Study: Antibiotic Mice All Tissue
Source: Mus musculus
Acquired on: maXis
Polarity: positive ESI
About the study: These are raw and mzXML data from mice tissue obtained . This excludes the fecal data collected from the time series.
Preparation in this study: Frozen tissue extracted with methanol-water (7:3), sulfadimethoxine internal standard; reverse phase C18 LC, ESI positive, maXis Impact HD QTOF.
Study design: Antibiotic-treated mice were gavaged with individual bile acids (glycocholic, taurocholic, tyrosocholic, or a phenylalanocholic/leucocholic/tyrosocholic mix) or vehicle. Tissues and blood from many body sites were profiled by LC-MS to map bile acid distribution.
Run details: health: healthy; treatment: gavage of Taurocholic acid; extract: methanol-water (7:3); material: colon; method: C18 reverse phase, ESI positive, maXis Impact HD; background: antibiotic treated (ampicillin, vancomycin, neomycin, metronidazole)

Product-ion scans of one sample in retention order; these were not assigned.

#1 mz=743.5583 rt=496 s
m/z  rel_int
120.079  6
131.084  6
149.133  5
166.050  6
184.074  100
185.049  9
307.280  7
339.288  6
382.291  6
385.271  19
393.260  6
405.288  6
741.482  11
743.561  96

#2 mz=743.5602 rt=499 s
m/z  rel_int
116.068  7
184.036  6
184.073  74
233.166  10
263.138  17
339.283  8
379.285  8
380.289  8
387.213  6
461.377  11
462.377  8
626.464  9
656.460  6
743.556  100

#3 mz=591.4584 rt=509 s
m/z  rel_int
109.104  5
122.108  4
169.153  4
184.075  4
239.248  4
293.207  21
294.208  15
321.240  29
573.412  4
589.435  5
591.459  100

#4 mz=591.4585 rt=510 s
m/z  rel_int
79.053  2
120.092  4
147.078  2
157.123  2
163.014  2
184.073  4
191.133  2
264.263  2
293.208  50
294.210  6
321.239  29
322.239  9
589.469  2
591.461  100

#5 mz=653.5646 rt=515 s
m/z  rel_int
135.012  4
185.072  4
335.250  9
336.262  4
337.237  7
337.271  37
339.289  100
340.290  22
341.300  4
399.319  4

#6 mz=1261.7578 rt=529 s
m/z  rel_int
98.056  3
177.115  3
186.074  12
204.087  13
205.098  5
332.203  3
366.141  100
367.142  9
424.876  3

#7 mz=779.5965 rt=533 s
m/z  rel_int
87.099  2
98.986  5
146.979  4
159.128  3
184.072  100
185.074  4
357.149  2
381.302  6
382.295  5
421.294  56
422.294  22
423.305  2
447.310  7
597.482  2

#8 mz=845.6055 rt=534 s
m/z  rel_int
105.072  7
184.047  6
184.075  10
385.276  12
401.354  6
421.295  23
422.254  5
422.299  10
433.230  5
447.215  5
447.308  100
448.303  30
449.304  9
481.377  6

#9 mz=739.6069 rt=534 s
m/z  rel_int
117.094  6
147.103  7
184.071  56
190.120  6
203.167  5
261.213  6
268.826  5
381.294  100
382.300  17
428.230  6
580.431  6

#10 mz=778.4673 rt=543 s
m/z  rel_int
81.067  4
86.097  4
115.077  4
165.089  21
184.072  100
185.046  4
185.078  5
229.067  7
229.148  4
247.076  12
275.061  15
276.062  6
350.100  11
352.104  5

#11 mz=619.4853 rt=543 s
m/z  rel_int
137.094  11
321.241  9
351.959  22
393.972  18
413.973  11
455.987  22
475.996  30
477.988  23
540.006  100
541.004  12
542.005  12
558.017  28
617.473  28
619.476  10

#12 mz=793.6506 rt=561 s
m/z  rel_int
124.995  7
137.095  4
175.131  8
184.073  42
185.075  9
233.181  4
365.194  6
367.313  45
368.272  4
368.318  8
449.324  100
450.325  21
451.333  5
605.551  6

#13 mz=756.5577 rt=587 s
m/z  rel_int
184.074  100
185.076  8
191.124  5
233.169  4
236.240  4
276.158  3
314.197  4
447.315  3
756.561  46

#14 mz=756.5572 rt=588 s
m/z  rel_int
184.074  100
185.075  3
229.155  2
287.123  3
307.124  3
402.706  2
549.497  3
613.517  3
756.563  51

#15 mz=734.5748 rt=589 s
m/z  rel_int
184.071  38
264.266  31
265.251  13
272.258  19
282.279  87
283.281  18
300.290  35
314.269  11
318.301  11
536.499  27
554.515  100
555.516  42
572.526  22
573.526  14

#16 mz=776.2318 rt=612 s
m/z  rel_int
184.077  25
223.064  47
285.009  29
297.084  18
299.061  52
300.062  15
355.070  100
356.070  54
359.030  34
360.026  12
371.105  23
372.097  20
373.099  29
429.087  22

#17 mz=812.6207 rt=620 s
m/z  rel_int
115.084  7
157.096  6
157.121  7
183.076  6
184.072  100
185.079  6
207.175  8
243.134  6
264.240  6
311.256  6
509.458  6
643.524  22
644.534  18

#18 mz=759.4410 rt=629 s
m/z  rel_int
86.095  2
117.090  4
133.087  3
175.133  4
184.073  100
185.076  4
233.172  3
301.055  3
355.065  3
593.457  4
617.519  3
618.510  4
643.520  26
644.532  11

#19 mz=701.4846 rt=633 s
m/z  rel_int
82.947  15
184.076  8
252.267  16
264.225  21
264.267  100
265.269  18
282.284  15
490.494  7
501.305  6
520.495  8
521.515  10
643.520  27
644.521  9
645.537  7

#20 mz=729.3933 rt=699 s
m/z  rel_int
132.984  6
176.067  5
184.069  7
357.196  6
613.384  6
613.482  14
614.482  13
685.440  100
686.371  15
686.439  64
687.448  11

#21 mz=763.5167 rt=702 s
m/z  rel_int
101.070  100
117.095  11
157.119  10
175.136  11
215.145  16
233.176  8
244.161  7
273.188  8
447.293  12
505.328  8
621.432  8
639.499  32
640.493  14
737.501  12

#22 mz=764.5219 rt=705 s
m/z  rel_int
99.080  7
101.070  100
102.071  7
117.090  8
175.130  8
186.130  8
226.949  6
302.211  8
621.408  6
639.489  14
640.505  6
679.459  8
737.489  11
764.521  7

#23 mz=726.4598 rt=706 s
m/z  rel_int
122.938  1
158.959  1
176.059  1
206.888  2
406.888  2
551.335  2
608.382  2
663.456  1
685.434  100
686.434  55
687.365  1
687.437  13
688.431  3
726.466  2

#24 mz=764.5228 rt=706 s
m/z  rel_int
101.071  100
102.075  7
117.090  7
186.121  6
215.157  6
233.170  6
291.224  5
331.212  4
389.251  13
409.273  4
505.347  8
639.501  12
640.497  8
737.494  5

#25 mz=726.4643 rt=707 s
m/z  rel_int
135.005  1
178.072  1
521.183  1
552.326  1
553.421  1
685.266  2
685.355  5
685.436  100
685.540  1
686.434  47
687.287  2
687.440  13
688.440  2
703.431  2

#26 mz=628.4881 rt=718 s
m/z  rel_int
90.976  6
190.002  5
191.003  6
276.198  5
560.499  100
561.504  64
562.394  5
562.496  9

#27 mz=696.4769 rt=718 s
m/z  rel_int
160.045  5
241.036  5
247.094  5
334.858  5
429.211  5
560.500  100
561.444  11
561.497  31
562.506  12
583.891  5

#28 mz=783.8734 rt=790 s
m/z  rel_int
146.984  4
157.122  12
184.073  100
185.071  4
207.990  4
275.119  4
346.179  5
398.948  4
480.314  7
554.122  6
569.969  5
644.694  4
738.523  4

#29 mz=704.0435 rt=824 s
m/z  rel_int
145.124  7
187.105  5
200.139  6
400.404  7
409.234  6
507.615  6
524.243  5
524.857  7
549.028  6
582.378  6
644.013  100
645.020  27
646.016  12
658.457  6
